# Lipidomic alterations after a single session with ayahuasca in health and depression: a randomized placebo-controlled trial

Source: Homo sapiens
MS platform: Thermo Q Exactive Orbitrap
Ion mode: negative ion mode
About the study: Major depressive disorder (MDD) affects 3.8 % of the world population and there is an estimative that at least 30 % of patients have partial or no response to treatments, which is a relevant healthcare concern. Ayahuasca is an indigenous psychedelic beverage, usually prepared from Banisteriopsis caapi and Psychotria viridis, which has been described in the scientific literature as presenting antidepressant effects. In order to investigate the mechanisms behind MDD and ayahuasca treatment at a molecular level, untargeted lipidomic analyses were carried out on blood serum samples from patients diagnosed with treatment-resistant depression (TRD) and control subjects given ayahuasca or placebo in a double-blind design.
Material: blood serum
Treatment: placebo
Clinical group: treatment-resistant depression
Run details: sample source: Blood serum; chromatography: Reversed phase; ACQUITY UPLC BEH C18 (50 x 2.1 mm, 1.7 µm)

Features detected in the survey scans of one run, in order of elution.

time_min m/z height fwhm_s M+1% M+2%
13.70 145.0869 1.7e5 21 - -
13.70 450.1979 1.5e5 4 - -
13.70 224.0232 1.1e5 7 - -
13.70 213.0156 9.6e4 7 - -
13.71 141.0243 1.2e5 10 - -
13.71 287.1139 8.8e4 13 - -
13.72 141.0121 2.2e5 6 - -
13.72 247.0137 2.0e5 7 - -
13.72 188.0105 9.5e4 5 - -
13.72 193.0869 8.8e4 6 - -
13.72 122.0248 8.4e4 16 - -
13.74 202.9969 3.1e5 7 - -
13.74 220.0108 1.3e5 5 - -
13.74 467.3115 1.2e5 6 - -
13.75 141.0114 3.1e5 10 - -
13.75 174.0019 2.1e5 6 - -
13.75 140.9721 1.5e5 16 - -
13.75 171.0275 1.5e5 6 - -
13.75 153.0920 8.5e4 9 - -
13.75 237.9926 7.3e4 13 - -
13.76 352.9172 2.9e5 5 - -
13.76 434.9199 2.6e5 5 - -
13.76 282.9482 1.8e5 6 - -
13.76 516.9228 1.7e5 4 - -
13.76 440.9374 1.6e5 4 - -
13.77 117.0193 2.8e5 7 - -
13.77 336.9399 9.6e4 4 - -
13.77 197.0202 6.8e4 4 - -
13.78 358.9345 3.3e5 5 - -
13.78 336.8591 1.2e5 4 - -
13.78 260.9537 1.1e5 4 - -
13.78 245.1394 7.1e4 7 - -
13.80 178.9632 3.0e5 7 - -
13.80 178.9506 1.4e5 6 - -
13.80 221.8002 1.4e5 9 - -
13.80 225.7959 1.1e5 7 - -
13.80 140.9728 1.1e5 10 - -
13.80 216.9095 8.3e4 4 - -
13.80 243.1963 7.4e4 7 - -
13.81 101.0245 6.6e4 9 - -
13.83 843.5943 6.8e4 12 - -
13.85 148.9701 1.6e5 13 - -
13.87 363.0426 7.8e4 6 - -
13.87 283.1552 6.6e4 5 - -
13.90 356.0107 8.2e4 7 - -
13.90 269.1395 7.7e4 7 - -
13.95 193.0869 6.6e4 4 - -
